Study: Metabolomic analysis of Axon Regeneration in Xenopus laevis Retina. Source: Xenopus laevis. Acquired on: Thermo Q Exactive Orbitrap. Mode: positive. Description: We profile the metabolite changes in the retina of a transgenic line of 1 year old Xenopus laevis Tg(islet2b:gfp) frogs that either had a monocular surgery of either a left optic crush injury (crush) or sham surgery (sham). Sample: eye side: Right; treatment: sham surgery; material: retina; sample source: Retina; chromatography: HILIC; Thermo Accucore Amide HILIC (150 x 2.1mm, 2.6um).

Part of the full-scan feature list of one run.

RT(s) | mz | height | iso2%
37 | 550.3489 | 2.9e5 | 37
37 | 485.2437 | 2.9e5 | -
37 | 319.2814 | 2.8e5 | -
37 | 773.4427 | 2.8e5 | -
37 | 188.1640 | 2.8e5 | -
37 | 277.0768 | 2.7e5 | -
37 | 529.2696 | 2.7e5 | -
37 | 183.1618 | 2.7e5 | -
37 | 150.1273 | 2.7e5 | -
37 | 214.2159 | 2.7e5 | -
37 | 206.1018 | 2.6e5 | -
37 | 104.1043 | 2.6e5 | -
37 | 106.0653 | 2.6e5 | -
37 | 97.0399 | 2.6e5 | -
37 | 328.3198 | 2.5e5 | -
37 | 585.2861 | 2.5e5 | -
37 | 511.0839 | 2.5e5 | -
37 | 507.3264 | 2.5e5 | -
37 | 564.3575 | 2.4e5 | -
37 | 479.0941 | 2.4e5 | -
37 | 155.1538 | 2.4e5 | -
37 | 210.1330 | 2.3e5 | -
37 | 709.4903 | 2.3e5 | -
37 | 85.0764 | 2.3e5 | -
37 | 271.2736 | 2.2e5 | -
37 | 156.0417 | 2.2e5 | -
37 | 90.9769 | 2.2e5 | -
37 | 148.0964 | 2.2e5 | -
37 | 389.2495 | 2.2e5 | -
37 | 410.1856 | 2.1e5 | -
37 | 280.1900 | 2.1e5 | -
37 | 594.3746 | 2.1e5 | -
37 | 669.4160 | 2.1e5 | -
37 | 340.3926 | 2.0e5 | -
37 | 807.4031 | 2.0e5 | -
37 | 317.0482 | 2.0e5 | -
37 | 102.0552 | 1.9e5 | -
37 | 525.3181 | 1.9e5 | -
37 | 713.4421 | 1.9e5 | -
37 | 573.2960 | 1.8e5 | -
37 | 303.1407 | 1.8e5 | -
37 | 474.2902 | 1.8e5 | -
37 | 326.2526 | 1.8e5 | -
37 | 582.3675 | 1.7e5 | -
37 | 124.0755 | 1.7e5 | -
37 | 372.0945 | 1.7e5 | -
37 | 560.4142 | 1.7e5 | -
37 | 508.3201 | 1.7e5 | -
37 | 796.5394 | 1.7e5 | -
37 | 310.2730 | 1.6e5 | -
37 | 340.3563 | 1.6e5 | -
37 | 350.3253 | 1.6e5 | -
37 | 626.3934 | 1.5e5 | -
37 | 765.3744 | 1.5e5 | -
37 | 226.9508 | 1.5e5 | -
37 | 321.2915 | 1.5e5 | -
37 | 283.1741 | 1.5e5 | -
37 | 130.1224 | 1.5e5 | -
37 | 190.1067 | 1.5e5 | -
37 | 407.0488 | 1.5e5 | -
37 | 830.4997 | 1.5e5 | -
37 | 455.1945 | 1.4e5 | -
37 | 334.2858 | 1.4e5 | -
37 | 331.3177 | 1.4e5 | -
37 | 172.9793 | 1.4e5 | -
37 | 436.2622 | 1.4e5 | -
43 | 261.1302 | 1.3e6 | -
43 | 125.1073 | 1.3e6 | -
43 | 69.0454 | 1.3e6 | -
43 | 337.1455 | 1.3e6 | -
43 | 102.1280 | 1.2e6 | -
43 | 118.0863 | 1.1e6 | -
43 | 95.0607 | 9.6e5 | -
43 | 103.0950 | 9.4e5 | -
43 | 132.1017 | 8.8e5 | -
43 | 118.1227 | 8.8e5 | -
43 | 228.2681 | 8.6e5 | -
43 | 81.0452 | 7.5e5 | -
43 | 318.2784 | 6.9e5 | -
43 | 123.0791 | 6.7e5 | -
43 | 100.1124 | 6.4e5 | -
43 | 296.2940 | 6.2e5 | -
43 | 203.1750 | 6.1e5 | -
43 | 365.1563 | 5.9e5 | -
43 | 111.0918 | 5.7e5 | -
43 | 313.1977 | 5.7e5 | -
43 | 553.3123 | 5.5e5 | -
43 | 587.2733 | 5.4e5 | 35
43 | 312.2888 | 5.3e5 | -
43 | 270.2785 | 5.2e5 | -
43 | 89.1158 | 5.1e5 | -
43 | 631.2993 | 5.1e5 | 33
43 | 215.1249 | 5.0e5 | -
43 | 94.0655 | 4.9e5 | -
43 | 597.3384 | 4.9e5 | -
43 | 321.1302 | 4.7e5 | -
43 | 208.1175 | 4.6e5 | -
43 | 641.3646 | 4.5e5 | -
43 | 116.1071 | 4.5e5 | -
43 | 212.1487 | 4.4e5 | -
